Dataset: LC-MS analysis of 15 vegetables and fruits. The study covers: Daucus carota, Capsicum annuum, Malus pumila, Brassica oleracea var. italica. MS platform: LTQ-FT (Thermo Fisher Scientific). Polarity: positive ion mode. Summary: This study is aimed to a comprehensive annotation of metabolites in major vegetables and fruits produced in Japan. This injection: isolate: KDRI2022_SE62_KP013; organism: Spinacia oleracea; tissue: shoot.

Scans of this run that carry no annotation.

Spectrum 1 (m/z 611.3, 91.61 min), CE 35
strong (>30%): 567.3
medium (5-30%): 537.3 538.3 551.4 565.3 568.3
weak (<5%): 493.2 494.3 579.4 593.4

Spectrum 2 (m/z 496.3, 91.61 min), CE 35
strong (>30%): 184.0 478.5 479.5
medium (5-30%): 185.0

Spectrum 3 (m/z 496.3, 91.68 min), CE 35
strong (>30%): 184.0 478.4

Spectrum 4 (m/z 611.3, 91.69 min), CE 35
strong (>30%): 567.4 568.4
medium (5-30%): 537.3 538.3 539.3 552.4 565.5 566.4
weak (<5%): 569.4 580.3

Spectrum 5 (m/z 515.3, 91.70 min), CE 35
strong (>30%): 265.3 339.4
medium (5-30%): 215.1 232.8 247.2 283.1 307.5 381.3 479.3 497.2

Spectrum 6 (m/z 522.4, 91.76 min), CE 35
strong (>30%): 183.9 505.4
medium (5-30%): 185.0 504.4
weak (<5%): 347.2

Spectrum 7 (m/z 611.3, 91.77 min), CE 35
strong (>30%): 538.3 567.6 568.4
medium (5-30%): 537.3 539.3 552.4 566.4 569.3 580.3
weak (<5%): 565.3

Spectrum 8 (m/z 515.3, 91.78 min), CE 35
strong (>30%): 339.3 479.2
medium (5-30%): 169.0 214.9 247.2 265.2 381.2 451.3 461.3 497.2

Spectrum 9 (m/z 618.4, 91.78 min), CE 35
strong (>30%): 221.2 255.1 383.3 414.3 490.3 582.3 600.3
medium (5-30%): 233.1 299.2 308.2

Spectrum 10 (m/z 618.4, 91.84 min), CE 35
strong (>30%): 221.2 225.2 233.1 255.2 582.3 600.4
medium (5-30%): 270.2 360.1 383.2 414.3

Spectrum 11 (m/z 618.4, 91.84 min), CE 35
strong (>30%): 384.2 583.3 601.3
medium (5-30%): 221.0 225.2 270.1 274.3 299.1 414.5 428.4

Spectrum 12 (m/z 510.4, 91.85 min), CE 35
strong (>30%): 401.2 482.5 492.4
medium (5-30%): 254.2 285.1 292.3 405.7 426.4 436.3 475.2

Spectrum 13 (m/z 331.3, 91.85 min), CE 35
strong (>30%): 313.2
weak (<5%): 229.2 257.2 300.2 303.2 316.1

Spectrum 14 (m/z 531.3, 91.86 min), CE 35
strong (>30%): 205.2 265.3 279.2 317.1 370.3 388.3 438.5 460.4 487.4 513.1

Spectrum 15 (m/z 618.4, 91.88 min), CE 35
strong (>30%): 233.2 383.2 582.3 600.2
medium (5-30%): 221.0 225.1 255.1 297.2 414.4 490.3

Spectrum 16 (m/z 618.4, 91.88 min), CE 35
strong (>30%): 256.2 415.3 583.4 601.4
medium (5-30%): 197.2 255.2 274.2 323.4 457.4 568.5

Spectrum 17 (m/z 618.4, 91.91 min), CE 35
strong (>30%): 583.4 601.3
medium (5-30%): 237.2 255.2 361.2 366.3 384.3 415.4 433.3 458.6

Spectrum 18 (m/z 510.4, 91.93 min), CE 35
strong (>30%): 401.2 475.1
medium (5-30%): 331.1 406.4 450.3 452.2 458.0 461.4 492.5 510.7

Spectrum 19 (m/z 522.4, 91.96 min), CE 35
strong (>30%): 184.0 504.4
weak (<5%): 346.0

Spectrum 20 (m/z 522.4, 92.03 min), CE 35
strong (>30%): 184.0 504.3
weak (<5%): 346.2

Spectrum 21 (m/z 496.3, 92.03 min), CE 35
strong (>30%): 184.0 478.3

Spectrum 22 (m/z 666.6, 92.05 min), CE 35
strong (>30%): 535.3 592.5 610.3 648.6
medium (5-30%): 343.3 367.1 456.9 486.3 607.2 620.3

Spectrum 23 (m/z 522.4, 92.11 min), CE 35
strong (>30%): 184.0 504.4
weak (<5%): 346.2 347.1

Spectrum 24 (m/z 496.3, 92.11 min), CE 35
strong (>30%): 184.0 478.3

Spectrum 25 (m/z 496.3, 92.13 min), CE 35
strong (>30%): 479.3
medium (5-30%): 184.1 185.0

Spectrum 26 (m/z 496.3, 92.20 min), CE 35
strong (>30%): 184.0 478.3

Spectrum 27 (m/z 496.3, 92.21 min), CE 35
strong (>30%): 183.9 479.4
medium (5-30%): 185.1 478.8

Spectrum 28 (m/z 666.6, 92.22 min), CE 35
strong (>30%): 554.2 590.6 619.9 625.4 647.9 648.7
medium (5-30%): 606.3 635.2 649.5 650.4

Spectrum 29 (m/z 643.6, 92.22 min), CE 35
strong (>30%): 625.3
medium (5-30%): 335.4 387.0 404.7 545.6 567.1 583.4 599.4 607.5 611.1

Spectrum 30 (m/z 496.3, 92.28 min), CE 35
strong (>30%): 183.9 479.3
medium (5-30%): 185.1

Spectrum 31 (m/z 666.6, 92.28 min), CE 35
strong (>30%): 311.1 345.2 383.4 501.5 568.1 580.7 610.3 630.2 635.4 648.3

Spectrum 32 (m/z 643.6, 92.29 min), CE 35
strong (>30%): 336.4 625.4
medium (5-30%): 335.2 337.4 427.0 441.3 494.4 567.2 582.8 611.4

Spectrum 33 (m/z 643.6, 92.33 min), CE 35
strong (>30%): 625.4
medium (5-30%): 335.5 383.7 387.2 569.2 583.3 594.0 598.9 607.5 610.4

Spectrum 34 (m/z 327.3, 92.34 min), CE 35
strong (>30%): 310.2
medium (5-30%): 250.2 282.2 292.1 314.1
weak (<5%): 129.0 199.1 214.2 228.0 249.3

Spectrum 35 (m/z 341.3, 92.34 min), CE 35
strong (>30%): 323.2
medium (5-30%): 172.9 305.2
weak (<5%): 120.9 135.0 142.9 168.9 187.0 247.2 295.2

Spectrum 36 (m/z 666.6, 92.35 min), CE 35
strong (>30%): 345.2 636.1 649.3
medium (5-30%): 268.8 393.4 537.5 569.7 593.3 607.4 626.2

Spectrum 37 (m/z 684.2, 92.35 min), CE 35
strong (>30%): 341.1 429.0
medium (5-30%): 266.9 325.0 355.2 358.5
weak (<5%): 624.4 625.4 665.5 667.5

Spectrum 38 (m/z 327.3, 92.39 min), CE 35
strong (>30%): 310.2
medium (5-30%): 214.1 250.2 282.3 314.0
weak (<5%): 128.9 129.9 228.2 292.2 300.2

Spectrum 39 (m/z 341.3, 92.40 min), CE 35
strong (>30%): 323.2
weak (<5%): 106.9 121.0 142.9 159.0 169.1 173.0 247.2 305.2 325.0

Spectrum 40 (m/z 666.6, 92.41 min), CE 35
strong (>30%): 345.2 593.2 636.9 649.5
medium (5-30%): 361.1 383.2 429.0 551.3 581.2 596.3

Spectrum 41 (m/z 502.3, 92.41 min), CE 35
strong (>30%): 467.2 484.4
medium (5-30%): 243.2 261.1 330.2 431.1 449.0 456.2 485.2
weak (<5%): 319.3

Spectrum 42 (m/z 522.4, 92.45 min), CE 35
strong (>30%): 184.0 504.4
medium (5-30%): 346.1 347.1
weak (<5%): 345.2 505.2

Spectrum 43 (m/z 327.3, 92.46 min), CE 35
strong (>30%): 310.2
medium (5-30%): 214.1 250.2 282.3 314.1
weak (<5%): 123.0 129.0 130.0 228.1 292.4

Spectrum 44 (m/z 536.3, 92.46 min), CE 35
strong (>30%): 505.1
medium (5-30%): 359.1 360.3 384.9 399.1
weak (<5%): 265.2 383.2 487.1 517.2 518.4

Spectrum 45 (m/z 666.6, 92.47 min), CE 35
strong (>30%): 618.4 621.2 631.3 635.0 649.3
medium (5-30%): 417.4 428.9 569.4 599.1 632.4

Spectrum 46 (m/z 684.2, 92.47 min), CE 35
strong (>30%): 341.0 429.1
medium (5-30%): 267.1 325.1 355.1
weak (<5%): 221.0 281.0 358.6 445.0 665.5

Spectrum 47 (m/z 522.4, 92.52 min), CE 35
strong (>30%): 184.0 504.4
medium (5-30%): 345.3 346.3 347.2
weak (<5%): 258.1 505.4

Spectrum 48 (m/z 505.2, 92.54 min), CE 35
strong (>30%): 185.1 215.1 263.1 329.2 381.4 383.1 399.1 468.9 487.0 487.8

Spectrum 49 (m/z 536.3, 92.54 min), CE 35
strong (>30%): 505.1
medium (5-30%): 385.0 399.2
weak (<5%): 263.1 359.2 360.1 383.1 487.1 517.4 518.3

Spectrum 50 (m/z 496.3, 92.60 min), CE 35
strong (>30%): 184.0 478.3

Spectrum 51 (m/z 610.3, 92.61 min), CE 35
strong (>30%): 549.3 550.3 579.3 580.3
medium (5-30%): 519.3 520.4 551.3 581.3 591.3 592.3

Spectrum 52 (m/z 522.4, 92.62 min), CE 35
strong (>30%): 184.0 504.4
medium (5-30%): 345.2 346.1 347.2
weak (<5%): 264.1 270.4 505.3

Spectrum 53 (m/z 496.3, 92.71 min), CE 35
strong (>30%): 184.0 478.3
weak (<5%): 440.2

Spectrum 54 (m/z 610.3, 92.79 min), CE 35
strong (>30%): 549.3 550.3 580.3
medium (5-30%): 520.3 551.3 579.3 581.3 592.3
weak (<5%): 519.3 591.3

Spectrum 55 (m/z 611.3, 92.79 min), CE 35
strong (>30%): 550.4 551.3 580.3 581.3
medium (5-30%): 520.3 521.3 549.6 579.5 592.3 593.3

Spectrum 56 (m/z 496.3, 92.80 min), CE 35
strong (>30%): 184.0 478.4

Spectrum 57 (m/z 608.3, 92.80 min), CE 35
strong (>30%): 549.3 579.3
medium (5-30%): 519.3 591.4
weak (<5%): 489.4 531.2 535.3 563.3 577.3 581.4

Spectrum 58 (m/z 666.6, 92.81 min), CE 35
strong (>30%): 605.3 606.3 607.2 648.4 649.4
medium (5-30%): 346.7 585.4 617.2 634.8 651.0

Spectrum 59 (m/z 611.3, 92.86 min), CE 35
strong (>30%): 550.3 551.3 580.4 581.3
medium (5-30%): 520.3 521.3 549.4 579.5 592.3 593.3

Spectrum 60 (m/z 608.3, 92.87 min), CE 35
strong (>30%): 549.3 579.3
medium (5-30%): 519.3 591.3
weak (<5%): 489.3 531.4 563.3 576.3 577.3 581.3
